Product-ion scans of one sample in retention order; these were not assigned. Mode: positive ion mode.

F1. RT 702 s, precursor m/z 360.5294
(261.9122 2)
(268.2881 100)
(269.3214 14)
(341.2549 9)

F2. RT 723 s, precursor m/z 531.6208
(199.0529 44)
(235.1767 12)
(271.0531 23)
(287.1470 50)
(312.0840 33)
(347.1470 19)
(349.0276 34)
(437.0214 14)
(443.2405 15)
(453.0874 24)
(462.3662 19)
(469.5528 17)
(471.1782 38)
(487.2623 100)
(487.5667 38)
(488.3336 16)
(508.6574 63)
(512.3002 72)
(513.1788 41)
(521.0533 80)
(522.5218 25)
(525.0531 35)

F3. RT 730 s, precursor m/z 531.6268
(177.0474 68)
(195.0663 38)
(221.0674 40)
(239.1257 46)
(254.0219 32)
(311.1084 41)
(349.1058 61)
(383.1159 34)
(415.1741 53)
(431.9640 34)
(433.0683 31)
(434.1685 38)
(458.6637 34)
(487.3204 100)
(488.3772 31)
(496.1196 37)
(509.1781 60)
(512.3275 34)
(513.2266 30)
(514.3396 29)
(523.6472 63)
(529.0472 49)

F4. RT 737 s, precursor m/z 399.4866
(201.0387 18)
(202.1447 12)
(215.0754 15)
(253.1822 22)
(270.0591 10)
(271.1157 40)
(294.2194 14)
(295.2086 23)
(296.1720 12)
(300.0304 25)
(309.2358 31)
(311.2173 14)
(312.2194 49)
(313.2164 68)
(327.2397 38)
(337.2188 12)
(339.2527 17)
(357.0922 11)
(379.2816 100)
(380.3014 29)
(381.2863 27)
(388.6841 12)

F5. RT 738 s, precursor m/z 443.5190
(185.2353 9)
(188.1416 9)
(202.9413 9)
(267.1037 14)
(283.1526 10)
(301.1033 8)
(306.3235 8)
(313.1382 12)
(341.1599 13)
(371.1379 8)
(382.2477 21)
(383.2965 9)
(389.1922 8)
(405.2498 10)
(407.2971 49)
(409.3491 9)
(423.2135 10)
(424.2695 44)
(425.2662 100)
(426.2914 52)
(427.2533 20)
(434.4117 9)

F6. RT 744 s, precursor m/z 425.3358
(189.0547 13)
(193.1290 4)
(213.0889 4)
(214.1283 2)
(231.1680 15)
(233.1097 2)
(267.0100 2)
(295.2805 3)
(301.1130 3)
(327.1525 5)
(337.1866 6)
(338.1709 2)
(355.1949 2)
(379.2225 5)
(380.2915 4)
(389.2581 8)
(390.2461 3)
(397.3087 11)
(405.3112 3)
(407.2595 100)
(408.2467 27)
(423.1699 5)

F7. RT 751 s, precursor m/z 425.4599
(189.0800 7)
(213.0582 4)
(215.1096 3)
(229.0305 3)
(231.1100 16)
(232.1347 3)
(243.1322 3)
(283.1639 4)
(301.1866 12)
(309.0997 5)
(311.1881 4)
(327.2210 7)
(361.2691 3)
(379.2679 6)
(381.3029 3)
(389.2946 5)
(390.2158 4)
(397.2816 9)
(398.2813 4)
(406.2513 4)
(407.2415 100)
(408.2627 27)

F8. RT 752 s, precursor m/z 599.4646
(242.9939 17)
(264.1782 25)
(317.2056 19)
(370.3346 22)
(371.1804 19)
(415.2093 16)
(443.2761 13)
(461.1464 100)
(462.1729 93)
(493.3201 18)
(511.1867 21)
(513.1684 14)
(526.4683 13)
(555.2346 91)
(572.1803 20)
(576.2723 23)
(579.2351 28)
(579.9105 13)
(580.3345 19)
(581.2250 33)
(583.3292 19)
(591.2093 25)

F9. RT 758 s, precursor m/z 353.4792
(162.9594 77)
(163.1581 19)
(195.9600 20)
(209.9906 16)
(225.1645 21)
(241.1481 39)
(246.3017 12)
(266.9906 62)
(277.1783 38)
(301.3329 19)
(306.1466 50)
(307.2017 100)
(311.0215 10)
(319.2393 13)
(334.1361 47)
(335.3299 55)
(336.0217 19)
(345.3354 48)

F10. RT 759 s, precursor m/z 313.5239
(104.8972 5)
(123.0946 22)
(132.9908 6)
(137.1052 30)
(139.1459 40)
(143.0532 5)
(145.1101 19)
(149.1769 6)
(150.9805 11)
(187.1562 10)
(191.0983 15)
(221.0532 11)
(225.7725 35)
(239.0479 8)
(239.1773 5)
(257.2348 100)
(267.0743 4)
(284.2406 8)
(295.3372 10)
(296.2354 18)
(296.9918 10)
(302.6782 16)

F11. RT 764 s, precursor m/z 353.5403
(206.2092 19)
(251.0843 34)
(258.0530 16)
(306.1573 18)
(309.1156 12)
(311.8966 13)
(317.1716 19)
(319.2753 21)
(322.0216 14)
(332.1339 12)
(333.0239 24)
(334.1100 100)
(335.1082 37)
(343.1782 13)

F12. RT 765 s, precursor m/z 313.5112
(106.1099 56)
(109.1354 79)
(121.0218 47)
(123.1045 72)
(125.1040 75)
(144.8954 49)
(147.1457 70)
(158.9987 61)
(170.2094 53)
(173.1656 56)
(179.0843 39)
(181.0848 55)
(200.1156 38)
(238.0923 54)
(239.0164 86)
(239.2368 100)
(252.0089 74)
(257.3135 38)
(268.3010 47)
(277.2408 77)
(279.3188 69)
(294.2126 43)

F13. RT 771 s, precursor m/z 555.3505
(266.2411 5)
(327.1974 17)
(328.0505 7)
(343.2091 7)
(351.1780 6)
(405.1563 11)
(411.1774 6)
(419.0367 7)
(457.3661 5)
(467.2339 6)
(511.1946 33)
(512.1624 9)
(513.2722 7)
(535.3689 17)
(536.1024 6)
(536.3336 6)
(537.3676 100)
(538.2926 38)
(538.5005 6)
(539.4357 10)
(544.3660 6)
(544.7356 16)

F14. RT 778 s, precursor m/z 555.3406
(221.1595 4)
(256.9568 2)
(257.1740 3)
(266.0529 2)
(281.7426 3)
(327.1030 13)
(343.0210 8)
(350.1469 3)
(371.2706 4)
(449.2895 6)
(456.1467 2)
(495.1483 3)
(497.2095 3)
(511.2562 16)
(511.7790 2)
(535.4702 4)
(536.4837 10)
(536.9171 5)
(537.3309 100)
(537.9351 6)
(538.3461 25)
(539.3400 10)

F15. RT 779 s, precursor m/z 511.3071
(165.0159 3)
(283.1347 10)
(284.1167 4)
(328.2656 4)
(343.1191 18)
(343.2853 9)
(344.1877 7)
(397.9593 3)
(406.1898 3)
(410.2889 3)
(423.1510 5)
(449.2311 4)
(465.1465 3)
(467.2362 24)
(468.1473 5)
(491.4239 3)
(492.2398 5)
(492.9825 9)
(493.3235 100)
(494.3327 33)
(495.3340 8)
(511.3002 5)

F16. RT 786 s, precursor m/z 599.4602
(221.0382 7)
(299.9696 4)
(301.0481 6)
(343.0727 6)
(371.1707 48)
(372.1822 9)
(389.0984 9)
(423.2451 6)
(450.2408 8)
(467.2586 5)
(467.5586 4)
(485.3506 9)
(527.3478 5)
(537.3202 4)
(555.2081 19)
(556.3088 6)
(563.3503 7)
(580.5027 7)
(580.7361 5)
(581.3350 100)
(582.2479 21)
(582.4095 7)

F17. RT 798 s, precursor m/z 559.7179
(154.9282 15)
(217.9596 67)
(277.1784 28)
(283.1152 20)
(301.3342 14)
(320.1154 26)
(321.1180 26)
(347.1467 48)
(356.8972 18)
(381.2405 51)
(427.3967 25)
(455.3656 32)
(462.9289 17)
(501.3971 21)
(511.8968 15)
(513.8971 29)
(515.2678 100)
(517.3336 13)
(523.3743 47)
(528.2090 18)
(541.4285 33)
(549.8042 66)

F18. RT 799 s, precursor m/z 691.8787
(285.1492 17)
(376.2720 18)
(393.2640 15)
(394.3512 15)
(437.1643 20)
(482.2232 14)
(523.2048 17)
(531.3347 15)
(542.2727 14)
(548.5507 16)
(555.1795 19)
(571.3378 45)
(572.3845 19)
(573.4645 14)
(601.2853 32)
(611.2762 15)
(656.1501 14)
(672.5235 44)
(673.3719 24)
(673.5588 18)
(674.3898 49)
(690.3370 100)

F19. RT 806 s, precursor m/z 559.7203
(254.8384 29)
(276.2938 100)
(277.2904 26)
(389.0548 24)
(393.2719 22)
(403.2860 23)
(439.2053 60)
(447.0992 22)
(478.5268 22)
(496.9057 20)
(498.2095 19)
(513.2777 21)
(515.3345 25)
(540.1024 44)
(540.5315 44)
(541.4172 61)
(542.9619 26)
(543.3418 29)
(545.3344 25)
(551.2806 28)
(557.2527 26)
(558.1532 33)

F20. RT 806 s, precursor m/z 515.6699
(256.2402 63)
(314.9284 32)
(349.2066 29)
(398.7405 31)
(435.4501 59)
(437.1161 28)
(451.0218 40)
(453.0869 39)
(457.2961 46)
(468.0854 48)
(469.2753 46)
(483.2967 54)
(492.0802 28)
(495.3038 45)
(495.9950 57)
(496.3363 36)
(496.8975 51)
(497.3802 100)
(498.2229 64)
(511.2024 44)
(512.2767 38)
(513.2195 68)

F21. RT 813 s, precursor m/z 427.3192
(255.1344 39)
(283.1342 54)
(284.1617 17)
(285.0985 25)
(299.1273 20)
(301.1090 24)
(303.1465 11)
(309.2028 15)
(323.2905 10)
(363.3034 12)
(379.2916 35)
(380.3088 10)
(381.2723 87)
(382.2397 17)
(383.2858 26)
(391.2574 11)
(397.2544 26)
(398.2838 10)
(407.2811 79)
(408.2786 28)
(409.2753 100)
(410.2677 22)

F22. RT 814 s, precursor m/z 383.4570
(219.0947 14)
(253.0182 18)
(255.8665 18)
(305.7724 20)
(322.2424 15)
(324.0013 11)
(336.1472 16)
(336.8928 16)
(340.2717 14)
(340.7339 13)
(341.1594 100)
(342.0907 17)
(353.6779 10)
(354.1379 12)
(356.1785 13)
(362.2705 10)
(363.9236 17)
(364.2731 19)
(365.3221 20)
(366.0035 22)
(373.2108 17)
(379.8346 13)

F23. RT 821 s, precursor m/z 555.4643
(190.1156 10)
(243.0024 11)
(249.0955 13)
(250.2615 11)
(375.2418 58)
(375.3999 14)
(376.2353 11)
(423.2557 17)
(425.2402 14)
(428.3978 11)
(441.3670 14)
(467.1906 34)
(493.4863 13)
(509.3353 22)
(511.2533 100)
(512.3552 16)
(513.2080 34)
(515.1168 11)
(537.3698 66)
(538.3195 14)
(538.6725 12)
(539.3280 31)

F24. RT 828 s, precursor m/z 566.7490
(254.0630 4)
(341.2583 78)
(342.3078 14)
(343.3809 4)
(385.7444 5)
(386.7368 2)
(387.2371 100)
(387.7236 29)
(388.2307 48)
(388.6718 21)
(389.2077 2)
(415.2491 8)
(416.2496 5)
(417.1687 2)
(419.2719 3)
(433.2766 3)
(441.2406 2)
(507.2525 3)
(508.2194 3)
(509.2262 4)
(510.1157 4)
(548.2631 2)

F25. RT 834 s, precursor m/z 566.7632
(177.0633 13)
(296.3483 8)
(313.2590 12)
(327.1880 18)
(341.3224 34)
(355.0911 7)
(356.9150 11)
(386.6784 9)
(387.2240 57)
(387.7179 10)
(387.8405 9)
(388.2371 14)
(511.3938 29)
(511.5364 8)
(513.1605 9)
(521.2765 8)
(524.2414 7)
(547.4177 14)
(548.5135 15)
(549.0809 7)
(549.5297 14)
(551.3605 100)

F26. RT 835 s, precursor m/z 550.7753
(282.3101 7)
(294.2800 100)
(295.2642 13)
(300.2818 15)
(301.2021 4)
(532.5275 10)
(533.2101 7)

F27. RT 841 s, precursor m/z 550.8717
(264.2017 2)
(282.2874 7)
(294.2448 75)
(295.2833 22)
(296.2344 4)
(297.3605 2)
(300.2515 15)
(301.3154 5)
(303.0847 2)
(379.1851 2)
(445.3842 2)
(467.1852 10)
(496.5537 2)
(513.2933 4)
(514.2679 3)
(531.4802 2)
(532.5212 11)
(533.2701 100)
(534.2318 33)

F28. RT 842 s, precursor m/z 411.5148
(161.1270 11)
(173.0918 17)
(187.1124 12)
(191.0780 17)
(215.0424 12)
(227.1052 14)
(231.1255 16)
(245.0864 13)
(251.1880 18)
(257.1586 12)
(267.1214 18)
(269.1099 38)
(271.1230 17)
(284.1550 15)
(285.1465 100)
(286.1223 21)
(287.1791 90)
(288.1569 11)
(323.1915 19)
(341.2115 61)
(353.2282 23)
(393.2357 38)

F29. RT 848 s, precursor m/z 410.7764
(133.0945 8)
(161.0963 4)
(189.0495 20)
(203.0565 5)
(217.1063 8)
(229.0778 6)
(257.1481 6)
(267.1091 8)
(269.1109 8)
(283.1459 21)
(284.1183 8)
(285.1463 100)
(286.1577 20)
(297.1444 5)
(307.1190 5)
(311.1042 6)
(321.2048 5)
(325.1914 5)
(339.2057 29)
(340.1512 11)
(353.1971 4)
(391.2476 9)

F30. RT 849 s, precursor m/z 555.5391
(199.1898 49)
(256.2715 28)
(271.3359 33)
(298.2853 83)
(311.3465 100)
(321.1469 27)
(327.1469 28)
(332.2094 29)
(397.1782 29)
(422.2720 27)
(423.1947 31)
(441.3026 31)
(458.2406 28)
(467.2385 56)
(493.1652 28)
(511.1549 95)
(511.3753 69)
(512.1293 29)
(531.2599 53)
(537.2092 37)
(538.4110 64)
(539.1865 35)

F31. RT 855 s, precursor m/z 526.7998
(270.2528 100)
(271.2380 20)
(282.2649 7)
(283.2319 4)
(300.2645 23)
(301.2319 3)
(508.4742 8)
(509.3386 2)

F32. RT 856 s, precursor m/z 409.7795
(189.0945 16)
(217.1783 11)
(227.0485 9)
(229.1006 12)
(267.1754 15)
(282.0414 12)
(283.1727 36)
(284.1762 12)
(285.1371 100)
(286.1487 22)
(287.1329 18)
(297.1910 15)
(309.1389 7)
(321.1527 9)
(325.1183 8)
(339.1716 29)
(340.2560 8)
(353.2075 11)
(390.8266 7)
(391.2743 37)
(392.2595 15)
(393.3431 20)

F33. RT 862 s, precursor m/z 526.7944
(270.2788 100)
(271.2836 18)
(282.2319 6)
(300.2377 23)
(301.2053 2)
(327.1637 3)
(490.4719 3)
(508.5728 5)

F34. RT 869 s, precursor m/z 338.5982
(109.0967 6)
(121.1263 5)
(123.1517 5)
(125.1213 7)
(135.1262 7)
(139.0807 4)
(149.1308 7)
(156.1648 6)
(163.0976 7)
(177.1459 7)
(191.2090 6)
(205.1821 4)
(209.2342 4)
(226.2273 5)
(233.2101 9)
(247.1956 8)
(254.2205 8)
(282.2576 5)
(303.2897 100)
(304.2340 11)
(321.2723 92)
(322.2751 21)

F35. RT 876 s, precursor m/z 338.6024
(111.0822 5)
(121.1106 9)
(123.1247 7)
(135.1090 13)
(149.0918 12)
(163.1615 11)
(167.0320 5)
(177.2073 8)
(191.1329 6)
(198.0909 5)
(205.1382 6)
(212.1679 7)
(223.2607 6)
(240.1840 9)
(247.1690 5)
(268.1911 5)
(282.2345 5)
(303.2888 95)
(304.3187 21)
(321.2763 100)
(322.2356 21)
(322.3587 5)

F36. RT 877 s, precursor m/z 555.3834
(199.0530 13)
(243.0744 10)
(298.2401 16)
(313.1277 27)
(327.1114 16)
(371.1836 10)
(389.2412 11)
(449.1768 18)
(467.1707 17)
(485.2465 9)
(489.2515 11)
(493.1996 16)
(493.4122 19)
(503.4604 10)
(511.2032 100)
(512.2301 35)
(517.4468 14)
(520.8052 10)
(536.0549 32)
(538.1442 10)
(538.4115 13)
(539.3379 18)

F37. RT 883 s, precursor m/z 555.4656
(217.2719 21)
(298.3691 79)
(305.0530 12)
(313.0343 13)
(326.9500 12)
(362.0893 12)
(371.1077 12)
(405.1481 31)
(407.2405 12)
(423.0533 13)
(441.1780 17)
(449.1761 32)
(467.1696 20)
(468.1470 14)
(469.2132 23)
(493.2696 52)
(511.2760 100)
(535.4130 17)
(537.3314 34)
(538.4330 14)
(538.7750 13)
(553.5031 27)

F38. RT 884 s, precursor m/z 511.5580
(155.0497 12)
(164.1467 12)
(283.0826 25)
(283.2123 11)
(311.1467 10)
(327.1682 17)
(379.1313 11)
(401.3983 13)
(405.1523 12)
(449.1877 22)
(450.3349 18)
(463.2358 12)
(466.3573 11)
(467.1472 100)
(468.1648 17)
(476.1002 11)
(491.2596 10)
(493.2866 20)
(494.2856 20)
(495.1541 10)
(507.0980 10)
(509.1146 12)

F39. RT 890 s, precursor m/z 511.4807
(172.0531 17)
(197.0770 22)
(239.1468 9)
(255.1731 40)
(256.1496 18)
(257.0736 11)
(259.0844 16)
(283.1794 22)
(287.1639 13)
(302.8345 10)
(327.1956 18)
(377.1034 10)
(396.1470 17)
(397.2098 16)
(405.1092 10)
(407.2407 13)
(423.1784 21)
(449.1727 18)
(450.2405 15)
(466.4844 14)
(467.2261 100)
(468.4282 12)

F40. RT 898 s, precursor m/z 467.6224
(132.9655 27)
(195.1813 33)
(239.1092 100)
(265.1157 35)
(280.0529 25)
(283.1274 95)
(297.7405 54)
(337.1649 47)
(339.2181 39)
(385.0866 32)
(405.2598 31)
(408.1796 25)
(413.1779 25)
(421.1965 66)
(423.0817 99)
(423.3162 26)
(426.1960 35)
(438.2719 28)
(447.2938 61)
(448.3747 49)
(450.3848 49)
(451.2676 60)

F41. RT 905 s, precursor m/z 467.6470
(239.0071 32)
(240.0872 16)
(267.8032 21)
(283.1033 16)
(318.3570 18)
(327.1084 23)
(337.0867 18)
(339.1991 29)
(361.1433 16)
(369.1500 26)
(379.1998 21)
(391.2439 25)
(405.1701 32)
(421.3260 54)
(423.1733 47)
(424.0648 21)
(447.3155 24)
(448.4267 21)
(449.3087 26)
(450.2787 31)
(450.5122 17)
(451.2675 100)

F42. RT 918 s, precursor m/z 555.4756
(287.0983 15)
(311.3030 16)
(316.9728 14)
(327.1672 30)
(371.1974 14)
(379.1476 25)
(414.1468 15)
(424.4595 18)
(431.3445 13)
(467.2226 29)
(491.0862 22)
(492.9979 17)
(509.4273 16)
(510.2098 14)
(511.1370 100)
(512.1643 16)
(536.3999 13)
(537.0085 30)
(537.5067 16)
(538.4282 16)
(539.5140 15)
(553.3220 38)

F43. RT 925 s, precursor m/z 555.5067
(240.8342 6)
(256.9601 10)
(283.0845 13)
(379.1272 15)
(393.3657 8)
(405.2071 7)
(423.1943 7)
(425.0843 7)
(450.1448 6)
(467.3158 12)
(477.2011 8)
(493.0994 16)
(498.3347 6)
(509.2422 6)
(511.2215 100)
(512.2462 34)
(513.1403 8)
(517.4633 15)
(519.3984 10)
(536.4620 6)
(537.3328 8)
(539.2486 7)

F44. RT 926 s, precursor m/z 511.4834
(185.0220 10)
(261.1782 9)
(283.1410 44)
(298.0218 18)
(316.2716 8)
(327.1357 17)
(335.0868 9)
(344.7097 16)
(361.0853 10)
(379.2065 9)
(380.2634 19)
(405.1107 19)
(423.1123 19)
(424.0963 11)
(449.1704 12)
(454.3771 8)
(467.2055 100)
(468.3141 12)
(493.3536 25)
(495.2667 9)
(495.4311 8)
(509.3167 10)

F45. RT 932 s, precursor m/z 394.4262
(134.0933 67)
(135.1065 7)
(199.1030 5)
(211.0131 5)
(211.2083 4)
(213.1369 4)
(241.2066 4)
(251.1205 7)
(252.1402 6)
(267.1030 24)
(268.1424 100)
(269.1307 39)
(270.1210 10)
(282.2289 7)
(283.2044 4)
(309.1580 10)
(322.2665 17)
(323.2744 40)
(324.1375 6)
(335.2365 15)
(337.2379 4)
(375.2701 6)

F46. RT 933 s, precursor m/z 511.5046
(153.0528 15)
(217.0535 16)
(258.8967 24)
(283.2101 62)
(284.0219 23)
(327.0997 48)
(356.1781 11)
(381.0993 13)
(393.1255 18)
(405.0239 15)
(405.2078 30)
(406.0665 35)
(423.3343 16)
(447.6780 22)
(452.4904 15)
(466.1472 11)
(467.2744 100)
(468.1536 18)
(469.2092 33)
(471.2725 12)
(477.2721 13)
(493.3171 15)

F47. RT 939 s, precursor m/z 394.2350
(134.1283 8)
(199.0855 9)
(211.1432 4)
(213.1194 3)
(215.1079 4)
(225.0977 3)
(227.1001 3)
(249.1057 2)
(251.1416 9)
(253.1059 4)
(265.1799 3)
(267.1310 19)
(268.1309 100)
(269.1255 35)
(270.1975 7)
(283.1923 4)
(291.1541 3)
(309.1725 6)
(323.2116 5)
(335.2084 13)
(336.2313 3)
(375.2505 5)

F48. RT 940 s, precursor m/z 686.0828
(403.2665 14)
(428.9714 8)
(467.1804 9)
(489.3656 8)
(493.0222 8)
(511.2421 10)
(512.0844 7)
(555.2747 33)
(556.1807 10)
(581.0933 16)
(599.2166 100)
(600.3118 24)
(613.3654 9)
(625.2671 14)
(638.2471 8)
(643.2874 47)
(644.1951 7)
(666.2574 13)
(667.4138 17)
(680.4286 7)
(681.9291 9)
(683.2571 13)

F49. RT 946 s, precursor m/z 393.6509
(134.1004 19)
(157.1142 4)
(187.1072 4)
(199.0933 11)
(211.1016 9)
(213.1367 6)
(239.0975 4)
(241.1498 4)
(249.1424 4)
(251.1479 9)
(253.1048 4)
(267.1673 21)
(268.1335 100)
(269.0961 40)
(270.1403 6)
(283.1978 4)
(309.1983 7)
(322.2203 7)
(323.1918 10)
(335.2281 13)
(337.2815 4)
(375.2947 5)

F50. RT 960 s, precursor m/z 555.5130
(258.9906 13)
(270.2312 8)
(271.1018 9)
(283.3031 9)
(298.1598 10)
(328.0845 8)
(333.0416 9)
(361.0996 19)
(363.4280 8)
(400.7736 8)
(405.2301 11)
(423.2757 17)
(429.4280 9)
(449.2023 16)
(467.1702 29)
(493.0901 11)
(499.2783 15)
(511.2277 100)
(512.2313 12)
(537.0197 11)
(537.4573 11)
(553.5045 9)

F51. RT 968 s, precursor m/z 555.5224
(257.1156 12)
(261.1780 16)
(317.1227 11)
(348.3463 14)
(349.1435 15)
(379.1938 23)
(406.1467 11)
(407.0843 18)
(421.3070 18)
(423.0992 18)
(437.1475 12)
(449.3154 45)
(467.2442 19)
(493.1838 27)
(499.3654 15)
(509.2717 13)
(511.2382 100)
(512.1881 45)
(513.1154 12)
(519.2907 37)
(537.2345 35)
(538.3339 19)

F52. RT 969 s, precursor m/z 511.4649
(212.1469 11)
(248.9281 11)
(261.1783 9)
(271.2408 10)
(283.0699 42)
(303.0969 18)
(317.0531 27)
(327.1453 13)
(361.0918 16)
(367.2103 10)
(375.2278 13)
(379.0675 10)
(385.2214 12)
(405.0931 27)
(414.0542 16)
(423.2977 23)
(424.1783 10)
(449.1546 12)
(453.2416 12)
(465.3158 21)
(467.2480 100)
(493.2846 14)

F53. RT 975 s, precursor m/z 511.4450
(242.9949 10)
(256.1469 16)
(283.1142 59)
(300.8033 10)
(327.1139 36)
(328.0205 12)
(361.2354 15)
(362.9915 10)
(379.0714 17)
(393.3342 10)
(405.2454 19)
(415.3656 13)
(423.2369 30)
(424.2722 10)
(449.2696 18)
(465.4281 12)
(467.2297 100)
(468.1693 11)
(472.0878 10)
(493.2173 19)
(495.3256 32)
(509.3902 14)

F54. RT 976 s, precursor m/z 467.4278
(196.1158 46)
(239.0757 100)
(283.1017 63)
(284.3032 22)
(299.2897 22)
(311.0728 20)
(323.1699 19)
(331.1656 18)
(337.1249 19)
(353.2197 31)
(361.0412 19)
(398.8676 26)
(405.1108 54)
(420.6619 22)
(421.1893 35)
(423.1118 83)
(424.2710 21)
(445.2004 24)
(447.2195 22)
(449.3188 31)
(450.2415 20)
(451.2232 46)

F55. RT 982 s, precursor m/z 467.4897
(179.0552 15)
(186.8670 16)
(196.1003 22)
(239.1017 100)
(283.0840 35)
(300.1956 41)
(309.0234 17)
(314.0533 26)
(317.0521 23)
(326.7093 21)
(361.0233 30)
(365.3039 19)
(379.1662 35)
(382.2407 14)
(405.1434 38)
(419.2730 26)
(421.3587 89)
(423.2901 75)
(425.2779 21)
(448.3972 19)
(450.3706 18)
(456.8666 18)

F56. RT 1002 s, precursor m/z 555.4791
(245.1466 13)
(250.0849 16)
(273.0531 16)
(277.2094 18)
(287.0149 34)
(361.1470 16)
(371.2356 19)
(379.0758 18)
(380.0529 11)
(405.1831 36)
(422.9696 12)
(449.2719 13)
(450.2358 19)
(467.3021 30)
(467.9905 14)
(468.4293 16)
(493.1919 19)
(511.2504 100)
(512.2162 39)
(537.1608 21)
(538.2261 22)
(539.2095 17)

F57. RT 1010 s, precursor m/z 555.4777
(177.0790 19)
(217.0216 13)
(257.0805 12)
(272.9902 14)
(327.1363 19)
(328.1342 20)
(361.2278 20)
(371.1632 38)
(405.1264 40)
(406.4904 12)
(423.1662 28)
(443.2720 14)
(465.1442 14)
(467.0963 15)
(470.4280 17)
(487.2722 19)
(493.2602 23)
(505.3344 14)
(511.2160 100)
(512.3129 26)
(537.5856 46)
(538.6410 18)

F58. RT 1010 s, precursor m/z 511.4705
(256.1674 8)
(283.1553 22)
(327.0606 14)
(335.1300 18)
(354.2093 14)
(355.1471 8)
(361.1133 8)
(379.0720 9)
(395.2112 22)
(405.1493 19)
(419.3973 8)
(423.0892 14)
(449.2188 28)
(465.1150 11)
(465.3322 9)
(466.0537 14)
(467.1671 100)
(468.1614 11)
(469.2220 8)
(493.1674 21)
(495.4348 16)
(507.2849 11)

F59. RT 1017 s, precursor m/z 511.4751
(261.0496 27)
(283.0848 100)
(283.9653 40)
(287.0360 17)
(317.1401 17)
(327.1430 59)
(335.1627 25)
(341.8387 23)
(361.1165 38)
(377.0952 22)
(423.2277 42)
(424.1456 18)
(438.2094 18)
(449.2609 77)
(461.1783 31)
(467.1199 89)
(467.3088 84)
(468.2564 53)
(475.0413 26)
(493.2542 29)
(495.2462 20)
(509.1690 16)

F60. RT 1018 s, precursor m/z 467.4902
(182.1155 14)
(239.1028 65)
(254.0842 17)
(272.9721 13)
(283.0873 35)
(311.0418 17)
(317.1989 20)
(337.1103 19)
(339.0425 25)
(341.1794 16)
(354.9323 73)
(356.1845 19)
(356.9904 15)
(419.8465 14)
(421.1362 70)
(423.1729 100)
(433.2344 19)
(437.7106 14)
(444.6782 16)
(449.3855 26)
(450.4004 21)
(451.3172 44)

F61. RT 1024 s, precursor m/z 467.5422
(239.1071 41)
(241.1156 25)
(273.0997 33)
(283.1776 99)
(291.0814 25)
(311.0782 28)
(327.2612 38)
(337.0322 42)
(355.0967 52)
(362.2405 27)
(381.3968 23)
(393.2397 88)
(398.2720 48)
(399.2094 27)
(413.1470 24)
(421.2209 100)
(423.1442 66)
(424.1627 39)
(432.2407 48)
(445.3344 42)
(448.2406 27)
(451.3583 85)

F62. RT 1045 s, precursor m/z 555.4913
(214.9999 6)
(255.1153 7)
(273.0496 16)
(291.2094 10)
(327.2049 45)
(331.1470 10)
(361.1746 17)
(379.2283 10)
(406.1318 22)
(449.2842 6)
(467.1502 43)
(471.2097 7)
(488.8966 8)
(493.2382 12)
(494.3925 11)
(511.2160 100)
(512.2837 12)
(537.1948 17)
(537.6799 8)
(538.4073 14)
(539.4225 13)
(540.3971 11)

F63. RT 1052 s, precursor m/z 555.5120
(189.9904 12)
(260.1469 12)
(265.1160 16)
(269.2715 10)
(275.1780 13)
(305.1490 21)
(328.1918 11)
(355.0558 10)
(379.1474 16)
(423.1383 40)
(449.1901 17)
(450.1646 24)
(466.2720 11)
(467.2985 18)
(493.1417 16)
(493.4916 10)
(510.0841 10)
(511.2481 100)
(512.1944 24)
(536.2998 13)
(537.2137 28)
(537.6348 11)

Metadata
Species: Fungi
MS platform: amaZon X
Preparation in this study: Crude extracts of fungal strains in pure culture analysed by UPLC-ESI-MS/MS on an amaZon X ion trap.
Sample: setting: root endosphere isolate; method: UPLC-ESI-MS/MS, amaZon X; material: crude extract of pure fungal culture
Project: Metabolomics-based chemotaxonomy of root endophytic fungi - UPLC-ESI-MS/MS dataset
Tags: Endophytes, Fungi
